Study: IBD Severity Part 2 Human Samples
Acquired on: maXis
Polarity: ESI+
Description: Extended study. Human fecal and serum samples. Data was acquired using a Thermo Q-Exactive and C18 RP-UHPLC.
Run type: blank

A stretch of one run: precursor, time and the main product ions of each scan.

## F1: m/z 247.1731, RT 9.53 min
124.0873 (100), 148.0895 (19), 76.9347 (12), 107.0611 (8), 83.0617 (5), 125.0878 (4)

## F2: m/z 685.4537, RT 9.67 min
184.8903 (100), 284.8084 (50)

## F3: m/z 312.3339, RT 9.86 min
88.0755 (100), 83.0859 (92), 93.0717 (84), 81.0697 (77), 107.0864 (60), 109.0998 (56), 80.9474 (48), 69.0698 (43), 102.0914 (42), 86.0617 (39), 95.0861 (36), 71.0849 (34)

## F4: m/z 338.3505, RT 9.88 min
83.0858 (100), 69.0704 (92), 97.1015 (87), 95.0862 (79), 135.1174 (64), 121.1015 (61), 100.0762 (61), 93.0708 (58), 107.0857 (57), 81.0706 (54), 114.0921 (52), 97.0655 (50), 149.1320 (48), 111.0809 (42), 109.1023 (40), 79.0548 (32), 125.0965 (28), 86.0598 (27)

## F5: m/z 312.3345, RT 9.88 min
88.0779 (100), 102.0935 (78), 83.0853 (41), 107.0856 (41), 71.0511 (36), 72.0455 (36), 116.1098 (36), 109.0997 (33), 114.0932 (32), 218.8699 (31), 97.0638 (29), 57.0758 (25)

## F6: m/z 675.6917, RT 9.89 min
338.3429 (100), 321.3167 (29), 339.3456 (26), 303.3060 (19), 135.1176 (7), 111.1181 (7), 340.3498 (6), 322.3173 (6), 240.2306 (5), 97.1024 (5), 128.1062 (4), 304.3087 (4), 149.1342 (4), 109.1005 (4), 139.1121 (4), 107.0852 (3), 114.0923 (3), 163.1511 (3)

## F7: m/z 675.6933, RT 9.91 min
338.3426 (100), 321.3163 (25), 339.3464 (25), 303.3053 (14), 322.3202 (6), 111.1181 (5), 97.1022 (5), 149.1328 (4), 135.1183 (4), 109.1009 (4), 268.2639 (3), 226.2192 (3), 170.1546 (3), 142.1233 (3), 212.2034 (3), 95.0869 (3), 125.1331 (3), 282.2788 (3)

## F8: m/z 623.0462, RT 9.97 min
540.0078 (100), 477.9847 (27), 455.9926 (21), 393.9708 (17), 558.0164 (16), 415.9741 (15), 475.9962 (13), 541.0083 (11), 413.9813 (10), 331.9504 (9), 395.9663 (9), 289.9421 (7), 125.9928 (5), 245.9411 (4)

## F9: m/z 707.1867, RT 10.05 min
357.0667 (100), 356.0685 (68), 355.0667 (60), 301.0604 (35), 190.9036 (34), 73.0476 (34), 287.0103 (31), 371.0994 (28), 223.0595 (27), 335.1543 (23), 383.0426 (22), 361.3308 (22), 346.7883 (20), 663.4546 (20), 374.1036 (20)

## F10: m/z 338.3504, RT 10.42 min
83.0862 (100), 97.1015 (79), 69.0702 (69), 107.0857 (69), 111.0814 (60), 95.0862 (60), 135.1177 (58), 97.0651 (51), 100.0768 (51), 121.1007 (46), 109.1025 (43), 93.0701 (41), 79.0549 (33), 81.0691 (32), 111.1169 (28), 149.1331 (22), 114.0911 (21), 125.0979 (20)

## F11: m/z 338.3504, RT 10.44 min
83.0856 (100), 95.0858 (84), 69.0703 (71), 97.1019 (66), 93.0698 (65), 135.1178 (61), 97.0658 (56), 107.0864 (53), 121.1026 (49), 79.0560 (40), 109.1019 (40), 81.0709 (38), 114.0918 (37), 100.0761 (32), 71.0859 (30), 125.0971 (30), 128.1072 (26), 111.1175 (25)

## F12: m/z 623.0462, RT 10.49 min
540.0052 (100), 477.9900 (39), 558.0183 (28), 475.9953 (28), 393.9730 (22), 413.9796 (19), 455.9892 (16), 541.0095 (15), 415.9723 (10), 331.9514 (8), 353.9500 (7), 457.9815 (6), 351.9592 (6), 559.0194 (5), 478.9878 (5)

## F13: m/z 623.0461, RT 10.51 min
540.0066 (100), 477.9880 (36), 558.0164 (30), 475.9934 (20), 455.9842 (20), 541.0075 (14), 393.9713 (13), 331.9522 (10), 413.9746 (9), 351.9614 (9), 415.9771 (8), 269.9376 (5), 395.9624 (5)

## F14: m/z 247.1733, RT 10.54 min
124.0873 (100), 148.0865 (18), 107.0611 (13), 83.0614 (10), 125.0893 (8), 66.0329 (6), 76.9332 (6), 149.0849 (5), 72.9411 (4)

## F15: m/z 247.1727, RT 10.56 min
124.0872 (100), 148.0875 (18), 125.0896 (15), 83.0619 (9), 107.0604 (9), 149.0870 (5)

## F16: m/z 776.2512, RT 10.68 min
355.0712 (100), 371.1023 (59), 356.0695 (41), 299.0641 (38), 223.0647 (33), 357.0683 (31), 359.0279 (28), 341.0172 (23), 372.1026 (23), 429.0881 (19), 285.0098 (18), 430.0877 (18), 281.0513 (16), 297.0853 (13), 358.0699 (13), 300.0638 (12), 503.1074 (12), 431.0876 (12)

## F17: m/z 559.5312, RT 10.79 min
90.9785 (100), 107.9667 (93), 80.9473 (81), 216.9216 (81), 223.8810 (81), 557.4969 (79), 125.1008 (70), 191.0692 (60), 262.0809 (60), 330.8439 (59), 127.1171 (58), 183.0656 (57), 109.0997 (55)

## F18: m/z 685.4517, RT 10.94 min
90.9742 (100), 137.0644 (99), 216.9269 (72), 226.9536 (69), 385.1871 (69), 280.8978 (68), 251.0883 (67), 211.0941 (60), 123.0790 (56), 184.8902 (52)

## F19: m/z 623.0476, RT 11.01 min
540.0068 (100), 558.0204 (29), 477.9880 (28), 393.9698 (23), 475.9918 (21), 455.9887 (18), 539.9606 (12), 331.9535 (12), 541.0154 (12), 413.9759 (11), 457.9930 (10), 415.9721 (10), 216.9221 (10), 621.4218 (8), 287.9549 (6), 82.9455 (6), 132.9874 (6), 351.9671 (6)

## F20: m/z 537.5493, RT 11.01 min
282.2791 (100), 283.2858 (29), 318.7940 (24), 336.8026 (21), 426.7998 (21), 281.2981 (20), 381.8063 (18), 363.7882 (16), 299.3069 (15), 408.7875 (12), 80.9480 (11), 453.7803 (8), 471.7954 (7), 90.9764 (6), 82.9475 (6), 489.8077 (6), 280.8714 (6), 123.0449 (6)

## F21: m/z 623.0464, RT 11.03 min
540.0064 (100), 393.9698 (27), 477.9890 (25), 558.0186 (23), 475.9962 (23), 455.9850 (20), 541.0098 (12), 353.9563 (9), 415.9697 (9), 123.0450 (8), 413.9809 (7), 80.9471 (7), 352.9452 (7), 331.9524 (6), 457.9761 (6), 354.9404 (6), 559.0290 (5), 82.9472 (5)

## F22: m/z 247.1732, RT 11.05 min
124.0876 (100), 148.0874 (26), 107.0609 (11), 165.1144 (5), 125.0916 (5), 83.0615 (5), 135.9702 (4), 66.0327 (3)

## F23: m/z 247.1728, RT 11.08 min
124.0870 (100), 148.0878 (18), 107.0605 (13), 83.0600 (12), 149.0914 (7), 165.1217 (4), 136.9731 (3), 125.0924 (3)

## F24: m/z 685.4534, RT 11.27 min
226.9530 (100), 82.9450 (58), 80.9498 (49), 352.7996 (42), 197.0791 (36), 90.9747 (35), 216.9238 (33), 342.7730 (30), 361.2856 (28), 205.0453 (27)

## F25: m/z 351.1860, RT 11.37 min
90.9775 (100), 80.9483 (79), 349.1850 (71), 293.1364 (50), 235.0953 (38), 82.9460 (20), 193.0822 (16), 123.0420 (15), 233.1192 (13), 291.1657 (12), 294.1399 (12), 179.0708 (11), 184.8882 (10), 148.9848 (10), 158.9624 (10), 123.0803 (8), 237.1088 (8), 132.9876 (8)

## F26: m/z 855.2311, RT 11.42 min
356.0713 (100), 355.0719 (97), 226.9500 (70), 371.1004 (65), 372.1047 (65), 373.0994 (56), 216.9224 (45), 431.0906 (44), 430.0924 (43), 429.0827 (40), 299.0640 (39), 852.8392 (35), 218.9215 (33), 344.7690 (33), 330.8441 (32), 447.1217 (27), 412.9484 (25)

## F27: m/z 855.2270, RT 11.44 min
356.0699 (100), 355.0710 (74), 430.0902 (72), 357.0645 (71), 372.0997 (50), 223.0608 (47), 298.0841 (42), 371.1056 (39), 431.0817 (36), 429.0861 (34), 216.9251 (32), 373.0960 (32), 446.1309 (29), 361.0154 (27), 420.8803 (22), 332.1817 (21), 226.9519 (20), 281.0577 (19)

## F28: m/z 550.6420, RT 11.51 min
235.0927 (100), 158.9629 (94), 404.0745 (73), 216.9265 (70), 363.7957 (67), 395.3610 (57)

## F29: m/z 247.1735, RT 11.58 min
124.0875 (100), 148.0870 (18), 107.0603 (11), 165.1147 (8), 83.0602 (7), 125.0897 (4), 66.0353 (4), 212.8829 (2), 135.9743 (2)

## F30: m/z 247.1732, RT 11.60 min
124.0873 (100), 148.0862 (19), 107.0608 (13), 83.0614 (11), 125.0890 (7), 165.1137 (5), 66.0357 (4), 121.0761 (2), 76.0593 (2)

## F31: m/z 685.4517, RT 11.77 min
216.9227 (100), 158.9638 (49), 90.9775 (36), 432.3880 (30), 535.2570 (29), 663.2183 (28)

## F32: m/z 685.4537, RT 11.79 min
216.9246 (100), 226.9525 (92), 90.9771 (55), 80.9493 (53), 218.9202 (28), 380.9914 (27), 284.9968 (25), 132.9873 (25), 358.0812 (24), 352.1997 (22), 520.1639 (21), 478.3146 (21)

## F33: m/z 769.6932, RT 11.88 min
216.9234 (100), 226.9512 (99), 218.9224 (39), 158.9636 (30), 90.9773 (22), 80.9480 (17), 352.8998 (17), 400.8297 (15), 194.9987 (15), 342.8725 (14), 243.9449 (14), 430.9136 (14), 264.8542 (13), 229.0002 (13), 210.9920 (12), 206.8944 (11), 208.8898 (11), 362.9257 (11)

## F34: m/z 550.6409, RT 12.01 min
82.9455 (100), 226.9562 (68), 218.9172 (62), 158.9645 (52), 120.9908 (51), 123.0444 (49), 216.9169 (46), 193.0828 (43), 117.9600 (41), 80.9486 (38), 415.1247 (38), 193.9965 (36), 197.0817 (36), 495.2503 (36), 287.1558 (36), 251.1228 (34)

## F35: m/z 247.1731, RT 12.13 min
124.0880 (100), 148.0869 (18), 107.0615 (13), 125.0905 (8), 165.1147 (6), 66.0334 (4), 83.0605 (4), 189.1126 (2), 117.9607 (2)

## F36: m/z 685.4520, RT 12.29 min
226.9503 (100), 216.9252 (56), 158.9629 (28), 218.9183 (24), 146.9994 (20), 317.9290 (19), 117.9594 (18), 82.9478 (16), 90.9762 (16), 137.0602 (15)

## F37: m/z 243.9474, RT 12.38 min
124.0880 (100), 148.0881 (16), 165.1154 (14), 143.9684 (9), 66.0340 (8), 107.0655 (8), 83.0622 (8), 135.9707 (6), 133.9739 (5)

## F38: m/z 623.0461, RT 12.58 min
540.0057 (100), 226.9537 (45), 216.9213 (43), 477.9906 (29), 413.9740 (26), 158.9632 (23), 541.0068 (22), 558.0125 (21), 90.9776 (16), 351.9541 (12), 475.9983 (12), 621.4242 (12), 455.9907 (11), 200.9495 (10), 291.8890 (10), 478.9882 (9), 331.9633 (9), 289.9446 (9)

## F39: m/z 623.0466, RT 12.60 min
540.0026 (100), 226.9529 (47), 216.9249 (33), 477.9900 (31), 558.0168 (27), 455.9882 (27), 90.9760 (20), 158.9671 (18), 475.9918 (16), 414.9868 (12), 415.9706 (12), 80.9491 (10), 264.8558 (10), 217.0461 (9), 393.9753 (9), 541.0143 (9), 192.0811 (9), 289.9398 (9)

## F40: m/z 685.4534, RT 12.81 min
226.9536 (100), 216.9242 (45), 323.1491 (28), 123.0419 (25), 137.0588 (25), 90.9774 (23), 354.8928 (23), 158.9655 (21), 352.9130 (20), 181.0871 (19)

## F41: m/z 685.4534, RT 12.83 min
216.9218 (100), 226.9525 (51), 218.9195 (39), 80.9465 (25), 351.1762 (25), 90.9785 (20), 344.9809 (19), 217.0918 (19), 135.0042 (18), 374.7897 (17), 243.9362 (16), 337.1646 (15), 249.9442 (15)

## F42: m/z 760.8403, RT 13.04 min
226.9524 (100), 216.9229 (38), 218.9210 (24), 362.9223 (19), 420.8850 (18), 352.8986 (15), 422.8773 (10), 158.9696 (10), 132.9907 (9), 490.8586 (8), 90.9783 (8), 294.9428 (7), 206.8952 (7), 292.9645 (6), 101.0697 (6), 282.8875 (5)

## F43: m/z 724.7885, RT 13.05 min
685.4346 (100), 226.9510 (33), 686.4376 (28), 158.9642 (18), 687.4435 (10), 90.9744 (8), 218.9237 (8), 140.9734 (8), 216.9202 (7), 258.9305 (5), 120.9929 (5), 320.8685 (5), 680.4649 (5), 294.9379 (5), 520.8558 (5), 206.9011 (5), 398.8384 (4), 315.1537 (4)

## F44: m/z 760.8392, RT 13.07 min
226.9533 (100), 216.9238 (39), 362.9244 (15), 352.8956 (13), 420.8825 (13), 80.9488 (12), 218.9198 (11), 227.9568 (10), 158.9645 (10), 294.9369 (8), 422.8824 (7), 101.0759 (7), 64.9813 (6), 132.9889 (5), 148.9540 (5), 353.8948 (5), 352.7915 (5), 430.8987 (5)

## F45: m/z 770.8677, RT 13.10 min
226.9518 (100), 362.9270 (19), 430.9155 (18), 294.9399 (14), 200.9505 (9), 216.9264 (9), 158.9619 (8), 352.8943 (7), 90.9769 (6), 336.9278 (5), 498.9024 (4), 82.9456 (4), 446.8987 (3)

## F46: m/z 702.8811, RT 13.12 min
226.9527 (100), 158.9651 (14), 362.9310 (13), 430.9173 (10), 294.9389 (8), 200.9542 (4), 90.9767 (4), 227.9590 (3), 292.9597 (2), 488.8830 (2), 217.9263 (2), 274.8785 (2), 234.8952 (2)

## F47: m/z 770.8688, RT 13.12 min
226.9526 (100), 362.9265 (40), 430.9142 (30), 216.9233 (10), 200.9574 (9), 158.9630 (7), 218.9273 (6), 363.9261 (5), 294.9351 (5), 227.9564 (5), 385.1867 (4), 498.9235 (4), 420.8743 (4), 498.8979 (4), 90.9771 (4), 242.9386 (4), 446.9127 (4), 554.9055 (3)

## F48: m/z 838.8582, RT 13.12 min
226.9508 (100), 430.9128 (92), 362.9248 (42), 498.9049 (24), 216.9273 (16), 363.9366 (16), 566.8897 (15), 294.9415 (15), 200.9518 (8), 432.9218 (7), 499.9035 (6), 306.8884 (5), 242.9219 (5), 336.9317 (5), 462.8734 (5), 420.8963 (5), 425.2147 (5), 368.8722 (5)

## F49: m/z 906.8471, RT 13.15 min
226.9517 (100), 362.9274 (81), 430.9155 (74), 498.8998 (53), 247.1642 (42), 566.8897 (33), 158.9632 (26), 363.9321 (13), 90.9780 (13), 702.8572 (11), 124.0872 (11), 294.9386 (10), 200.9501 (9), 431.9156 (9), 404.9138 (7), 488.8748 (6), 634.8937 (5), 530.8604 (5)

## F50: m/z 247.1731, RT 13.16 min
124.0876 (100), 148.0868 (16), 107.0610 (11), 83.0609 (8), 125.0912 (7), 165.1143 (4), 66.0342 (3)

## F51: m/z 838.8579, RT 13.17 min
226.9521 (100), 362.9267 (82), 430.9146 (80), 498.8962 (22), 566.8878 (18), 294.9427 (12), 158.9655 (10), 431.9152 (10), 363.9287 (8), 634.8821 (7), 227.9564 (4), 364.9325 (3), 200.9520 (3), 90.9779 (3), 420.8871 (3), 336.9244 (3), 499.8968 (2)

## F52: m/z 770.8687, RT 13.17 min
226.9522 (100), 362.9266 (39), 430.9138 (17), 294.9395 (8), 158.9646 (6), 498.9039 (4), 566.8868 (4), 431.9184 (4), 228.9609 (3), 363.9330 (2), 227.9557 (2), 200.9542 (2)

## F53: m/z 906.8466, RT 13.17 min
430.9153 (100), 226.9523 (94), 362.9282 (80), 498.8979 (35), 566.8859 (24), 158.9654 (20), 247.1677 (17), 634.8771 (16), 702.8661 (15), 431.9167 (8), 90.9770 (8), 124.0875 (7), 770.8489 (7), 200.9518 (6), 294.9370 (6), 227.9536 (5), 336.9227 (4), 838.8329 (4)

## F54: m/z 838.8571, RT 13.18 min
226.9522 (100), 430.9140 (86), 362.9256 (59), 498.9005 (24), 294.9380 (18), 566.8893 (13), 158.9642 (7), 227.9556 (5), 702.8827 (5), 567.8928 (5), 90.9766 (4), 363.9290 (4), 200.9490 (3), 420.8874 (3), 216.9225 (3), 298.8641 (3), 634.8807 (3), 416.8560 (2)

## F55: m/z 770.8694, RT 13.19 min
226.9522 (100), 362.9279 (41), 430.9142 (30), 158.9643 (9), 294.9392 (7), 498.8986 (7), 431.9209 (4), 566.8911 (4), 90.9773 (3), 200.9550 (2), 368.8812 (2), 432.8344 (2), 216.9205 (2)

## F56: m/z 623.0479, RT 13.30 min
540.0063 (100), 558.0188 (34), 477.9916 (29), 475.9946 (23), 455.9891 (21), 393.9701 (15), 415.9737 (14), 541.0108 (11), 413.9807 (10), 457.9867 (9), 351.9594 (7), 125.9914 (6), 395.9687 (5), 289.9447 (5), 331.9532 (5), 269.9352 (5), 478.9903 (4)

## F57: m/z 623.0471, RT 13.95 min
540.0065 (100), 477.9909 (37), 558.0182 (32), 393.9715 (22), 455.9883 (20), 475.9945 (18), 415.9732 (14), 541.0072 (12), 413.9769 (10), 331.9526 (7), 457.9828 (7), 353.9557 (6), 351.9604 (5), 289.9450 (5)

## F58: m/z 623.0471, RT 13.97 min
540.0079 (100), 558.0171 (36), 477.9895 (34), 455.9890 (17), 475.9969 (17), 393.9680 (14), 415.9718 (12), 541.0080 (11), 413.9771 (9), 331.9516 (8), 289.9430 (6), 457.9813 (6), 269.9369 (6)
